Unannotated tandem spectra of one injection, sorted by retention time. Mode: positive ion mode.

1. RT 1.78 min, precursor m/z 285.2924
97.100/49, 101.064/46, 103.074/100, 117.089/99, 129.090/51, 135.116/66, 137.133/68, 139.110/63, 145.122/83, 187.170/50, 195.179/68, 201.183/91, 215.202/56, 229.215/90

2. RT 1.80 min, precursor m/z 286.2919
95.085/51, 103.076/100, 109.102/67, 111.115/52, 117.091/80, 121.101/52, 125.097/62, 135.115/84, 153.127/53, 163.151/67, 167.141/69, 187.170/53, 201.183/84, 229.218/80

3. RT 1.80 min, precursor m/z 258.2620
95.084/65, 103.075/100, 117.090/46, 125.094/34, 134.945/38, 135.118/59, 141.974/39, 143.109/34, 145.123/90, 149.131/51, 163.145/48, 201.180/45, 207.103/37, 219.208/55

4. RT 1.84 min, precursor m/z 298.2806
95.084/6, 103.076/4, 109.104/5, 121.100/5, 123.117/7, 145.119/5, 173.153/4, 221.226/5, 239.238/23, 240.238/7, 257.248/100, 258.250/24, 275.258/29, 276.261/6

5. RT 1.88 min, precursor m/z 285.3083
91.060/49, 97.102/47, 103.074/60, 109.101/49, 117.090/58, 139.114/74, 149.133/79, 153.131/62, 167.144/100, 225.228/60, 243.236/47, 247.239/64, 266.259/62, 283.148/55

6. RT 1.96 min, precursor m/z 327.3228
109.100/5, 111.116/4, 121.102/4, 125.095/6, 141.163/5, 163.147/4, 229.219/5, 267.267/14, 268.268/4, 285.278/100, 286.281/20, 287.279/6, 303.289/18, 304.293/10

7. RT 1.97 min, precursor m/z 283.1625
97.103/51, 103.072/100, 107.085/85, 125.094/77, 127.115/96, 135.118/89, 159.134/55, 167.140/66, 168.149/51, 177.162/81, 229.219/85, 247.238/89, 265.244/94, 281.096/53

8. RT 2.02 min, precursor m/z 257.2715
103.074/100, 117.092/43, 139.112/48, 145.128/78, 159.139/61, 167.069/44, 173.157/76, 187.156/44, 199.093/65, 219.204/50, 237.216/93, 255.074/46, 255.121/56, 255.233/48

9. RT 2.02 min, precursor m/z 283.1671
97.064/62, 97.103/90, 107.084/64, 139.112/74, 142.978/62, 149.134/97, 163.150/95, 167.144/100, 191.162/74, 223.094/74, 223.207/85, 247.241/92, 265.254/87, 281.135/74

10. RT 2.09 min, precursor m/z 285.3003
103.075/91, 111.080/44, 125.098/54, 135.117/76, 149.131/100, 153.127/76, 163.147/93, 171.099/46, 177.168/54, 201.188/89, 215.201/56, 219.199/57, 243.230/57, 283.154/96

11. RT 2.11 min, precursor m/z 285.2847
97.101/35, 101.060/42, 103.073/53, 121.097/37, 123.115/46, 131.108/75, 135.115/52, 139.112/46, 149.135/36, 163.147/39, 201.185/46, 247.237/34, 283.110/33, 283.150/100

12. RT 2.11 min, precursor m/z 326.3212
101.057/5, 103.075/4, 111.115/4, 117.092/6, 123.117/8, 187.151/3, 247.241/4, 249.256/5, 267.270/16, 268.273/7, 285.280/100, 286.280/28, 303.287/20, 304.294/5

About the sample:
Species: Homo sapiens
Mass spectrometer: maXis
Run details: material: skin swab
Data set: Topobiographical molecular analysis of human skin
